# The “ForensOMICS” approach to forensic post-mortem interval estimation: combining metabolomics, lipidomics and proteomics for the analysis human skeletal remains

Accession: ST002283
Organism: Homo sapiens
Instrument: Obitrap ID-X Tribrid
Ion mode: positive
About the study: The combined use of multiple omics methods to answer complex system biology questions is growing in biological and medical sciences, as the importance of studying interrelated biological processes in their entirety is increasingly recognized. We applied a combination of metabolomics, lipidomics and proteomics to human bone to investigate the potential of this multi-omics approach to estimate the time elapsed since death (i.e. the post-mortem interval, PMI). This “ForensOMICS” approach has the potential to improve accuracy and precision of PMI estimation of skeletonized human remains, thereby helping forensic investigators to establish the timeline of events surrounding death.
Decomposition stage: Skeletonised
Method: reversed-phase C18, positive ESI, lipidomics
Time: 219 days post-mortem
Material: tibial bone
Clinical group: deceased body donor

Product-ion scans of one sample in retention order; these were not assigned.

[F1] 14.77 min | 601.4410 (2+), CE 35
133.086; 65 | 147.337; 20 | 147.347; 16 | 147.357; 59 | 147.367; 26 | 147.376; 17 | 172.709; 14 | 173.463; 100 | 177.113; 33 | 187.707; 14 | 214.274; 15 | 221.139; 15 | 255.833; 15 | 413.278; 15 | 416.257; 18 | 417.261; 25 | 673.552; 16 | 834.460; 16

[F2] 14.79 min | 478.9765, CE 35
71.086; 85 | 73.073; 60 | 80.948; 100 | 84.121; 48 | 89.060; 67 | 105.110; 54 | 123.069; 52 | 133.086; 57 | 214.035; 49 | 226.892; 52 | 392.115; 58 | 454.795; 49

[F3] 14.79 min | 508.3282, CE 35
71.086; 42 | 85.101; 45 | 89.060; 100 | 133.086; 51 | 140.906; 27 | 177.113; 28 | 244.761; 30 | 372.291; 29 | 405.226; 33 | 471.319; 37 | 471.732; 32 | 491.430; 43

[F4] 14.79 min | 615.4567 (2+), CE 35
133.086; 42 | 134.089; 15 | 141.710; 12 | 145.038; 12 | 146.039; 11 | 150.487; 13 | 173.463; 100 | 177.113; 22 | 221.137; 17 | 273.515; 14 | 438.650; 17 | 460.943; 14 | 617.408; 50 | 617.501; 27 | 617.583; 50

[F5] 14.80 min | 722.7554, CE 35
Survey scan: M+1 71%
135.041; 2 | 181.227; 2 | 219.216; 2 | 327.015; 2 | 487.740; 2 | 495.269; 4 | 547.608; 2 | 663.455; 4 | 722.756; 100

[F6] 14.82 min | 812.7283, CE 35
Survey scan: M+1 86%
103.880; 1 | 197.081; 3 | 223.105; 2 | 486.135; 2 | 529.405; 7 | 624.730; 2 | 731.570; 2 | 795.702; 31 | 812.728; 100

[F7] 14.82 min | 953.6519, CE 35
95.086; 39 | 113.966; 59 | 115.994; 55 | 127.148; 60 | 150.936; 59 | 154.151; 68 | 277.172; 82 | 314.837; 92 | 374.141; 81 | 383.110; 77 | 423.701; 83 | 538.219; 81 | 543.733; 100

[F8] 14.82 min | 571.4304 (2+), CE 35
133.086; 100 | 134.089; 26 | 147.349; 13 | 147.358; 29 | 147.368; 11 | 147.378; 12 | 173.458; 53 | 173.467; 11 | 177.112; 34 | 221.140; 16 | 222.142; 13 | 335.351; 11 | 371.229; 25 | 372.234; 22 | 373.235; 34 | 555.439; 33 | 573.365; 38 | 579.240; 11

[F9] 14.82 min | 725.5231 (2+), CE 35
133.086; 58 | 140.247; 8 | 152.460; 8 | 166.320; 10 | 173.454; 23 | 173.463; 100 | 177.113; 30 | 199.126; 11 | 216.236; 11 | 249.182; 11 | 302.654; 11 | 332.738; 10 | 438.266; 11 | 519.244; 12 | 568.337; 11 | 572.254; 11 | 1295.313; 14

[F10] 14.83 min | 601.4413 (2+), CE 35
117.091; 10 | 133.086; 100 | 134.090; 15 | 173.457; 56 | 173.466; 23 | 177.112; 56 | 199.125; 9 | 221.139; 18 | 239.150; 9 | 283.175; 11 | 313.311; 11 | 357.337; 11 | 416.258; 21 | 417.261; 19 | 585.457; 11 | 593.430; 15 | 680.419; 11 | 877.672; 11

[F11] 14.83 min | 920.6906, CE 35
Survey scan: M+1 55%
94.913; 34 | 133.086; 100 | 177.112; 49 | 217.082; 45 | 217.913; 42 | 273.275; 50 | 288.701; 50 | 309.190; 49 | 387.034; 54 | 587.693; 57 | 704.106; 51

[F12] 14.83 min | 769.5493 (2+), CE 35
131.070; 8 | 133.086; 100 | 173.461; 60 | 175.097; 9 | 177.112; 54 | 221.139; 24 | 265.165; 14 | 327.202; 10 | 341.343; 15 | 353.218; 9 | 385.369; 11 | 761.036; 10 | 761.537; 11 | 769.549; 31 | 1004.618; 9 | 1048.653; 9 | 1169.856; 8 | 1301.933; 11

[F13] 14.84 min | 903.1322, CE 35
95.086; 5 | 97.101; 4 | 133.086; 8 | 186.981; 3 | 197.042; 3 | 217.827; 3 | 227.930; 3 | 265.253; 5 | 349.107; 4 | 354.721; 3 | 419.804; 3 | 480.408; 4 | 601.521; 9 | 602.525; 4 | 603.536; 100 | 604.538; 5 | 605.549; 6 | 898.877; 5

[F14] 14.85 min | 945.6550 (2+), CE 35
173.461; 100 | 234.435; 9 | 253.924; 10 | 258.253; 10 | 334.586; 9 | 413.053; 12 | 551.802; 13 | 1210.829; 13

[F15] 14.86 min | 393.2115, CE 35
89.060; 8 | 232.837; 6 | 274.209; 6 | 355.056; 7 | 355.342; 6 | 393.211; 100

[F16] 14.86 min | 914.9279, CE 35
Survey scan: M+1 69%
93.865; 30 | 95.086; 61 | 108.058; 29 | 121.102; 52 | 141.165; 34 | 241.930; 44 | 362.204; 44 | 783.193; 47 | 847.252; 55 | 881.896; 100

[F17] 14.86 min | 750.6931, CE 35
92.903; 2 | 110.934; 2 | 136.839; 4 | 150.083; 3 | 153.062; 3 | 161.907; 3 | 184.176; 4 | 188.950; 4 | 231.121; 4 | 285.222; 4 | 456.152; 4 | 478.204; 5 | 495.268; 4 | 508.132; 4 | 647.790; 4 | 724.244; 4 | 750.691; 100

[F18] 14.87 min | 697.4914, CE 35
127.927; 77 | 135.112; 85 | 223.836; 86 | 233.747; 88 | 264.069; 93 | 271.109; 94 | 271.764; 100 | 288.268; 84 | 451.388; 88 | 538.649; 85

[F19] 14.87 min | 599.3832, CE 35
89.060; 100 | 133.086; 77 | 133.987; 29 | 364.428; 32 | 425.943; 32

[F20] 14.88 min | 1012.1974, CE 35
102.079; 52 | 108.950; 49 | 121.045; 54 | 145.185; 71 | 187.117; 75 | 220.137; 76 | 507.572; 84 | 533.556; 100 | 990.833; 88

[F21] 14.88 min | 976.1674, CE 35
97.069; 41 | 118.976; 49 | 122.925; 54 | 244.157; 91 | 332.878; 73 | 436.380; 78 | 881.959; 85 | 894.745; 100

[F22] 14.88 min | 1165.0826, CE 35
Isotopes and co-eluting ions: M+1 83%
109.074; 55 | 109.101; 79 | 116.021; 58 | 119.086; 75 | 121.101; 100 | 123.117; 69 | 133.101; 74 | 135.117; 68 | 141.826; 76 | 148.097; 77 | 149.133; 83 | 186.216; 66 | 189.912; 76 | 215.984; 77 | 227.181; 94 | 643.886; 96 | 911.123; 90

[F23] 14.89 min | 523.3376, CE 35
89.060; 100 | 94.877; 40 | 107.014; 32 | 128.891; 34 | 133.086; 46 | 254.217; 42 | 372.210; 36

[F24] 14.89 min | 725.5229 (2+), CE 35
133.086; 13 | 173.457; 100 | 173.466; 39 | 182.140; 8 | 211.273; 9 | 270.900; 10 | 335.537; 11 | 363.853; 10 | 433.100; 10 | 465.098; 10 | 640.820; 11 | 727.683; 14 | 736.955; 10 | 902.382; 13 | 1014.401; 11

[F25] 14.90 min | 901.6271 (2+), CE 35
173.461; 100 | 208.956; 6 | 228.423; 5 | 262.097; 6 | 263.276; 5 | 396.119; 6 | 396.442; 5 | 603.535; 47 | 867.881; 8 | 917.699; 6 | 1517.047; 7 | 1638.392; 7 | 1700.557; 7

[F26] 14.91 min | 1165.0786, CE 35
121.101; 100 | 122.027; 49 | 130.127; 61 | 149.133; 68 | 241.064; 78 | 449.082; 77 | 573.896; 93 | 649.450; 85 | 808.502; 79 | 841.896; 85 | 884.270; 76 | 948.495; 84 | 1017.586; 84 | 1115.451; 78

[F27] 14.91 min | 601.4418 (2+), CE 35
133.086; 60 | 134.089; 24 | 163.484; 10 | 173.459; 100 | 177.113; 28 | 178.116; 13 | 201.851; 10 | 283.176; 11 | 310.037; 9 | 313.312; 10 | 415.257; 15 | 416.259; 27 | 417.261; 28 | 419.403; 9 | 585.447; 25 | 603.367; 12 | 747.166; 10 | 803.794; 9

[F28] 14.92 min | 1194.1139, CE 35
121.101; 79 | 123.117; 100 | 158.874; 69 | 161.133; 96 | 189.165; 72 | 248.937; 55 | 260.198; 55 | 342.076; 62 | 352.970; 64 | 370.656; 73 | 439.846; 66 | 461.364; 59 | 477.291; 60

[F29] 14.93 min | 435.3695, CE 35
69.909; 77 | 89.060; 100 | 133.086; 100 | 191.191; 68 | 198.837; 68 | 206.987; 86 | 230.286; 73 | 259.898; 72 | 306.943; 71 | 324.112; 73

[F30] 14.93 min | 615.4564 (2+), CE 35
133.086; 31 | 136.850; 8 | 139.296; 8 | 144.254; 8 | 144.601; 10 | 167.770; 11 | 173.459; 100 | 176.329; 11 | 177.113; 15 | 213.863; 11 | 221.139; 18 | 288.639; 12 | 417.598; 14 | 617.411; 36 | 617.579; 36 | 645.449; 12 | 698.691; 13 | 872.324; 14
